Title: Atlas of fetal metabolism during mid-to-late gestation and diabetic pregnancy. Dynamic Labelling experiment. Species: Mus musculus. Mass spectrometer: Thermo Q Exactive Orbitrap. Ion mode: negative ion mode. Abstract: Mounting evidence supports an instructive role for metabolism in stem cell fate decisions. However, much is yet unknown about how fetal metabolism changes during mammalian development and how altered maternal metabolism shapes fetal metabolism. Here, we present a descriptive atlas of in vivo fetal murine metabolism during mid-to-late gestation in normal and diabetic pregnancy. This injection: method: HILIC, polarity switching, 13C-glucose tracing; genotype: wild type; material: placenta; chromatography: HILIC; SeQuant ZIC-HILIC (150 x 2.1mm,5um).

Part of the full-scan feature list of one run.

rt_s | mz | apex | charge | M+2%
463 | 121.039 | 2.0e5 | - | -
463 | 534.129 | 1.2e5 | - | -
463 | 971.149 | 1.2e5 | 1 | -
463 | 616.176 | 1.0e5 | - | -
463 | 226.032 | 7.8e4 | - | -
463 | 302.054 | 6.9e4 | - | -
463 | 496.096 | 4.7e4 | - | -
463 | 580.166 | 4.3e4 | - | -
463 | 411.073 | 3.4e4 | - | -
463 | 312.055 | 3.4e4 | - | -
463 | 138.055 | 3.3e4 | - | -
463 | 462.091 | 3.1e4 | - | -
463 | 173.055 | 2.9e4 | - | -
463 | 134.893 | 2.3e4 | - | -
463 | 154.958 | 2.1e4 | - | -
463 | 176.055 | 2.1e4 | - | -
466 | 186.040 | 2.1e5 | - | -
466 | 306.083 | 1.8e5 | - | -
466 | 187.999 | 1.7e5 | - | -
466 | 860.193 | 1.5e5 | - | -
466 | 264.108 | 1.3e5 | - | -
466 | 346.074 | 1.3e5 | - | -
466 | 136.006 | 1.2e5 | - | -
466 | 218.010 | 9.9e4 | - | -
466 | 920.208 | 8.2e4 | - | -
466 | 314.062 | 8.0e4 | - | -
466 | 882.174 | 7.9e4 | - | -
466 | 464.106 | 7.6e4 | - | -
466 | 618.150 | 7.1e4 | - | -
466 | 313.003 | 6.6e4 | - | -
466 | 715.133 | 6.1e4 | - | -
466 | 257.077 | 4.5e4 | - | -
466 | 784.215 | 4.3e4 | - | -
466 | 424.018 | 3.7e4 | - | -
466 | 344.018 | 3.5e4 | - | -
466 | 512.141 | 3.4e4 | - | -
466 | 625.165 | 3.3e4 | - | -
466 | 689.137 | 2.6e4 | - | -
466 | 81.023 | 2.4e4 | - | -
466 | 156.011 | 2.1e4 | - | -
469 | 412.030 | 2.0e5 | - | -
469 | 390.033 | 1.9e5 | 1 | -
469 | 601.128 | 1.6e5 | - | -
469 | 471.104 | 1.5e5 | - | -
469 | 217.082 | 8.7e4 | - | -
469 | 428.066 | 8.0e4 | - | -
469 | 145.049 | 7.8e4 | - | -
469 | 71.515 | 7.6e4 | - | -
469 | 433.056 | 6.9e4 | - | -
469 | 324.113 | 5.6e4 | - | -
469 | 170.019 | 5.3e4 | - | -
469 | 611.081 | 5.0e4 | - | -
469 | 904.156 | 4.4e4 | - | -
469 | 132.866 | 3.9e4 | - | -
469 | 599.168 | 3.7e4 | - | -
469 | 137.985 | 3.7e4 | - | -
469 | 486.020 | 3.3e4 | - | -
469 | 535.179 | 3.2e4 | - | -
469 | 350.089 | 2.5e4 | - | -
469 | 329.123 | 2.1e4 | - | -
469 | 189.039 | 2.1e4 | - | -
469 | 108.995 | 2.0e4 | - | -
469 | 167.053 | 2.0e4 | - | -
472 | 468.010 | 2.2e5 | 1 | -
472 | 144.065 | 2.0e5 | - | -
472 | 286.046 | 1.6e5 | - | -
472 | 497.147 | 1.4e5 | 1 | -
472 | 493.127 | 1.4e5 | - | -
472 | 364.036 | 1.3e5 | - | -
472 | 236.030 | 9.1e4 | - | -
472 | 242.996 | 7.2e4 | - | -
472 | 467.013 | 6.8e4 | - | -
472 | 506.042 | 6.6e4 | - | -
472 | 99.044 | 6.2e4 | - | -
472 | 389.036 | 6.1e4 | - | -
472 | 302.098 | 5.3e4 | - | -
472 | 474.030 | 4.5e4 | - | -
472 | 297.039 | 4.4e4 | - | -
472 | 538.001 | 3.8e4 | - | -
472 | 126.055 | 2.2e4 | - | -
472 | 175.060 | 1.6e4 | - | -
476 | 441.098 | 1.8e5 | - | -
476 | 194.905 | 1.8e5 | - | -
476 | 170.044 | 1.7e5 | - | -
476 | 477.075 | 1.7e5 | - | -
476 | 204.050 | 1.7e5 | - | -
476 | 146.037 | 1.4e5 | - | -
476 | 628.174 | 1.2e5 | - | -
476 | 335.074 | 9.1e4 | - | -
476 | 96.976 | 8.9e4 | - | -
476 | 183.970 | 7.6e4 | - | -
476 | 303.032 | 5.9e4 | - | -
476 | 152.001 | 5.8e4 | - | -
476 | 152.994 | 5.2e4 | - | -
476 | 315.040 | 4.0e4 | - | -
476 | 140.985 | 3.1e4 | - | -
476 | 151.011 | 2.8e4 | - | -
476 | 199.071 | 2.7e4 | - | -
476 | 169.086 | 1.8e4 | - | -
479 | 282.944 | 2.0e5 | - | -
479 | 147.042 | 1.8e5 | - | -
479 | 281.983 | 1.7e5 | - | -
479 | 357.133 | 1.4e5 | - | -
479 | 359.044 | 1.1e5 | - | -
479 | 418.101 | 1.1e5 | - | -
479 | 184.000 | 9.0e4 | - | -
479 | 248.077 | 8.8e4 | - | -
479 | 250.019 | 7.5e4 | - | -
479 | 469.088 | 7.4e4 | - | -
479 | 327.996 | 6.8e4 | - | -
479 | 140.011 | 5.4e4 | - | -
479 | 214.037 | 5.2e4 | - | -
479 | 317.055 | 4.3e4 | - | -
479 | 443.139 | 4.0e4 | - | -
479 | 272.088 | 3.2e4 | - | -
479 | 156.065 | 3.0e4 | - | -
479 | 370.913 | 2.9e4 | - | -
479 | 297.243 | 2.5e4 | - | -
479 | 96.959 | 2.3e4 | - | -
482 | 302.001 | 2.1e5 | - | -
482 | 322.072 | 2.0e5 | - | -
482 | 244.959 | 1.9e5 | - | -
482 | 304.114 | 1.8e5 | - | -
482 | 146.049 | 1.6e5 | - | -
482 | 326.906 | 1.4e5 | - | -
482 | 323.109 | 1.2e5 | - | -
482 | 258.038 | 1.2e5 | - | -
482 | 372.969 | 1.1e5 | - | -
482 | 390.980 | 1.0e5 | - | -
482 | 331.054 | 9.2e4 | - | -
482 | 208.019 | 7.6e4 | - | -
482 | 287.986 | 7.1e4 | - | -
482 | 200.055 | 7.0e4 | - | -
482 | 293.042 | 4.7e4 | - | -
482 | 100.039 | 3.7e4 | - | -
482 | 329.029 | 3.7e4 | - | -
482 | 308.062 | 3.7e4 | - | -
482 | 292.936 | 3.5e4 | - | -
482 | 213.077 | 2.2e4 | - | -
482 | 124.039 | 2.2e4 | - | -
485 | 213.016 | 1.1e5 | - | -
485 | 423.029 | 6.1e4 | - | -
485 | 533.134 | 3.7e4 | - | -
485 | 301.965 | 3.3e4 | - | -
485 | 216.134 | 2.6e4 | - | -
485 | 180.032 | 2.2e4 | - | -
485 | 152.070 | 2.1e4 | - | -
488 | 266.004 | 1.9e5 | - | -
488 | 71.012 | 9.8e4 | - | -
488 | 410.097 | 6.6e4 | - | -
488 | 157.060 | 5.2e4 | - | -
488 | 304.078 | 4.3e4 | - | -
488 | 105.935 | 2.9e4 | - | -
488 | 132.012 | 2.6e4 | - | -
488 | 307.072 | 1.8e4 | - | -
491 | 122.984 | 2.1e5 | - | -
491 | 329.059 | 2.0e5 | - | -
491 | 169.061 | 1.7e5 | - | -
491 | 195.040 | 1.6e5 | - | -
491 | 168.042 | 1.5e5 | - | -
491 | 315.095 | 1.4e5 | - | -
491 | 152.010 | 1.0e5 | - | -
491 | 474.145 | 1.0e5 | 1 | -
491 | 203.048 | 8.0e4 | - | -
491 | 343.117 | 7.6e4 | - | -
491 | 175.037 | 7.5e4 | - | -
491 | 133.026 | 7.2e4 | - | -
491 | 95.960 | 7.0e4 | - | -
491 | 250.049 | 7.0e4 | - | -
491 | 135.039 | 6.8e4 | - | -
491 | 125.071 | 6.3e4 | - | -
491 | 382.099 | 5.3e4 | - | -
491 | 221.066 | 5.2e4 | - | -
491 | 283.104 | 3.3e4 | - | -
491 | 279.026 | 3.2e4 | - | -
491 | 98.972 | 2.2e4 | - | -
494 | 272.053 | 2.1e5 | 1 | -
494 | 132.024 | 1.8e5 | - | -
494 | 174.031 | 1.4e5 | - | -
494 | 343.090 | 1.3e5 | - | -
494 | 213.051 | 1.3e5 | - | -
494 | 139.050 | 1.2e5 | - | -
494 | 309.031 | 1.2e5 | - | -
494 | 520.143 | 7.9e4 | - | -
494 | 316.114 | 7.5e4 | - | -
494 | 142.050 | 6.9e4 | - | -
494 | 480.182 | 6.3e4 | - | -
494 | 196.021 | 6.0e4 | - | -
494 | 303.023 | 5.9e4 | - | -
494 | 201.050 | 5.8e4 | - | -
494 | 229.028 | 5.7e4 | - | -
494 | 331.012 | 5.6e4 | - | -
494 | 284.038 | 5.2e4 | - | -
494 | 169.985 | 5.2e4 | - | -
494 | 280.035 | 4.8e4 | - | -
494 | 269.021 | 4.3e4 | - | -
494 | 236.003 | 4.1e4 | - | -
494 | 349.119 | 2.8e4 | - | -
494 | 526.151 | 2.8e4 | - | -
494 | 186.050 | 2.6e4 | - | -
494 | 243.048 | 2.5e4 | - | -
494 | 226.048 | 2.1e4 | - | -
494 | 278.004 | 2.0e4 | - | -
494 | 109.028 | 1.6e4 | - | -
494 | 149.059 | 1.5e4 | - | -
497 | 236.077 | 2.3e5 | - | -
497 | 428.056 | 2.1e5 | - | -
497 | 194.003 | 1.2e5 | - | -
497 | 260.023 | 7.3e4 | - | -
497 | 456.103 | 4.8e4 | - | -
497 | 346.038 | 3.8e4 | - | -
497 | 268.085 | 3.3e4 | - | -
497 | 259.976 | 3.2e4 | - | -
497 | 86.023 | 3.1e4 | - | -
497 | 180.951 | 2.6e4 | - | -
497 | 88.011 | 2.4e4 | - | -
497 | 210.032 | 1.8e4 | - | -
497 | 125.096 | 1.2e4 | - | -
500 | 295.019 | 2.1e5 | - | -
500 | 217.082 | 1.0e5 | - | -
500 | 348.038 | 4.3e4 | - | -
500 | 162.022 | 4.1e4 | - | -
500 | 244.032 | 3.5e4 | - | -
500 | 306.049 | 3.3e4 | - | -
500 | 118.950 | 3.1e4 | - | -
500 | 484.125 | 3.0e4 | - | -
500 | 176.055 | 2.7e4 | - | -
500 | 269.088 | 2.0e4 | - | -
500 | 215.066 | 1.8e4 | - | -
500 | 94.976 | 1.6e4 | - | -
504 | 272.883 | 1.4e5 | - | -
504 | 195.905 | 1.0e5 | - | -
504 | 308.098 | 9.6e4 | - | -
504 | 198.953 | 8.8e4 | - | -
504 | 152.979 | 2.5e4 | - | -
504 | 197.957 | 2.2e4 | - | -
504 | 182.012 | 2.1e4 | - | -
504 | 253.086 | 1.8e4 | - | -
507 | 154.946 | 2.2e5 | - | -
507 | 115.049 | 2.1e5 | - | -
507 | 211.000 | 1.5e5 | - | -
507 | 150.993 | 1.4e5 | - | -
507 | 211.999 | 1.1e5 | - | -
507 | 316.033 | 1.1e5 | - | -
507 | 146.027 | 9.8e4 | - | -
507 | 193.027 | 8.9e4 | - | -
507 | 198.052 | 8.6e4 | - | -
507 | 362.031 | 8.4e4 | - | -
507 | 363.982 | 8.2e4 | - | -
507 | 302.995 | 7.4e4 | - | -
507 | 174.015 | 7.4e4 | - | -
507 | 84.044 | 7.2e4 | - | -
507 | 248.983 | 7.1e4 | - | -
507 | 212.962 | 6.4e4 | - | -
507 | 192.013 | 6.2e4 | - | -
507 | 249.984 | 5.9e4 | - | -
507 | 168.009 | 5.3e4 | - | -
507 | 122.966 | 4.9e4 | - | -
507 | 324.977 | 4.7e4 | - | -
507 | 215.046 | 3.7e4 | - | -
507 | 381.042 | 3.4e4 | - | -
507 | 280.902 | 3.2e4 | - | -
507 | 228.931 | 3.0e4 | - | -
507 | 173.956 | 3.0e4 | - | -
507 | 328.924 | 2.8e4 | - | -
507 | 144.029 | 2.4e4 | - | -
507 | 194.939 | 2.3e4 | - | -
507 | 188.938 | 2.3e4 | - | -
507 | 257.924 | 2.2e4 | - | -
507 | 116.958 | 2.1e4 | - | -
507 | 273.973 | 1.8e4 | - | -
507 | 312.009 | 1.5e4 | - | -
507 | 220.082 | 1.4e4 | - | -
510 | 122.023 | 1.0e5 | - | -
510 | 258.920 | 9.5e4 | - | -
510 | 296.086 | 9.1e4 | - | -
510 | 166.013 | 7.1e4 | - | -
510 | 416.025 | 6.9e4 | - | -
510 | 99.924 | 6.8e4 | - | -
510 | 232.924 | 6.7e4 | - | -
510 | 571.080 | 4.9e4 | - | -
510 | 206.046 | 4.8e4 | - | -
510 | 276.931 | 3.5e4 | - | -
510 | 698.186 | 3.3e4 | - | -
510 | 126.002 | 3.3e4 | - | -
510 | 220.935 | 3.2e4 | - | -
510 | 140.977 | 3.0e4 | - | -
510 | 298.913 | 2.6e4 | - | -
510 | 406.901 | 2.5e4 | - | -
510 | 134.972 | 2.5e4 | - | -
510 | 320.895 | 2.3e4 | - | -
510 | 174.953 | 2.0e4 | - | -
510 | 166.060 | 1.6e4 | - | -
510 | 369.066 | 1.6e4 | - | -
513 | 203.066 | 1.8e5 | - | -
513 | 345.009 | 1.5e5 | - | -
513 | 336.898 | 6.9e4 | - | -
513 | 366.992 | 4.8e4 | - | -
513 | 161.008 | 3.9e4 | - | -
513 | 90.026 | 2.4e4 | - | -
513 | 250.947 | 2.2e4 | - | -
516 | 337.055 | 1.5e5 | - | -
516 | 103.039 | 1.2e5 | - | -
516 | 253.013 | 1.2e5 | - | -
516 | 663.047 | 8.0e4 | - | -
516 | 207.050 | 7.0e4 | - | -
516 | 250.007 | 6.7e4 | - | -
516 | 261.028 | 2.0e4 | - | -
516 | 145.122 | 1.9e4 | - | -
516 | 188.985 | 1.6e4 | - | -
516 | 172.969 | 1.4e4 | - | -
520 | 346.055 | 2.0e5 | - | -
520 | 659.038 | 1.5e5 | - | -
520 | 73.028 | 1.3e5 | - | -
520 | 192.017 | 1.3e5 | - | -
520 | 313.043 | 1.3e5 | - | -
520 | 120.979 | 1.1e5 | - | -
520 | 469.985 | 1.0e5 | - | -
520 | 538.029 | 9.9e4 | - | -
520 | 246.967 | 9.3e4 | - | -
520 | 327.984 | 8.5e4 | - | -
520 | 288.005 | 6.1e4 | - | -
520 | 746.282 | 5.8e4 | - | -
520 | 324.945 | 5.7e4 | - | -
520 | 171.999 | 4.3e4 | - | -
520 | 631.068 | 3.1e4 | - | -
520 | 659.089 | 3.0e4 | - | -
520 | 180.032 | 2.3e4 | - | -
520 | 268.013 | 2.1e4 | - | -
520 | 156.102 | 2.1e4 | - | -
523 | 650.037 | 1.9e5 | - | -
523 | 710.047 | 1.8e5 | - | -
523 | 286.033 | 1.5e5 | - | -
523 | 111.019 | 1.2e5 | - | -
523 | 494.045 | 1.1e5 | - | -
523 | 644.028 | 7.4e4 | - | -
523 | 839.142 | 5.2e4 | - | -
523 | 136.990 | 4.3e4 | - | -
523 | 672.019 | 4.1e4 | - | -
523 | 84.008 | 2.6e4 | - | -
523 | 461.159 | 2.6e4 | - | -
523 | 317.109 | 2.0e4 | - | -
526 | 291.083 | 1.4e5 | - | -
526 | 292.067 | 1.3e5 | - | -
526 | 236.077 | 1.2e5 | - | -
526 | 229.082 | 1.0e5 | - | -
526 | 265.147 | 8.7e4 | - | -
526 | 220.082 | 7.9e4 | - | -
526 | 290.088 | 6.2e4 | - | -
526 | 214.048 | 5.8e4 | - | -
526 | 405.100 | 5.7e4 | - | -
526 | 242.043 | 5.1e4 | - | -
526 | 313.171 | 4.8e4 | - | -
526 | 223.045 | 4.3e4 | - | -
526 | 140.985 | 2.7e4 | - | -
526 | 78.965 | 2.0e4 | - | -
530 | 240.017 | 2.2e5 | - | -
530 | 201.037 | 1.7e5 | - | -
530 | 190.035 | 1.6e5 | - | -
530 | 438.983 | 1.6e5 | - | -
530 | 171.040 | 1.6e5 | - | -
530 | 113.023 | 1.4e5 | - | -
530 | 166.017 | 1.3e5 | - | -
530 | 294.082 | 1.0e5 | - | -
530 | 125.023 | 9.8e4 | - | -
530 | 589.022 | 9.5e4 | - | -
530 | 212.022 | 9.0e4 | - | -
530 | 248.077 | 8.8e4 | - | -
530 | 395.063 | 8.2e4 | - | -
530 | 226.038 | 8.0e4 | - | -
530 | 179.996 | 7.9e4 | - | -
530 | 396.114 | 7.9e4 | - | -
530 | 177.039 | 7.1e4 | - | -
530 | 284.008 | 7.1e4 | - | -
530 | 185.056 | 6.7e4 | - | -
530 | 159.029 | 6.7e4 | - | -
530 | 189.003 | 5.9e4 | - | -
530 | 141.018 | 5.8e4 | - | -
530 | 277.184 | 5.8e4 | - | -
530 | 205.051 | 5.6e4 | - | -
530 | 460.152 | 5.0e4 | - | -
530 | 234.061 | 4.9e4 | - | -
530 | 204.050 | 4.8e4 | - | -
530 | 189.050 | 4.6e4 | - | -
530 | 329.055 | 4.4e4 | - | -
530 | 210.986 | 3.9e4 | - | -
530 | 291.199 | 3.8e4 | - | -
530 | 311.168 | 3.1e4 | - | -
530 | 113.034 | 2.9e4 | - | -
530 | 272.088 | 2.9e4 | - | -
530 | 97.028 | 2.8e4 | - | -
530 | 125.899 | 2.6e4 | - | -
530 | 305.215 | 2.6e4 | - | -
530 | 172.991 | 2.5e4 | - | -
530 | 325.184 | 2.4e4 | - | -
530 | 446.032 | 2.2e4 | - | -
530 | 111.044 | 1.9e4 | - | -
533 | 328.060 | 2.1e5 | - | -
533 | 201.051 | 1.9e5 | - | -
533 | 306.988 | 1.4e5 | - | -
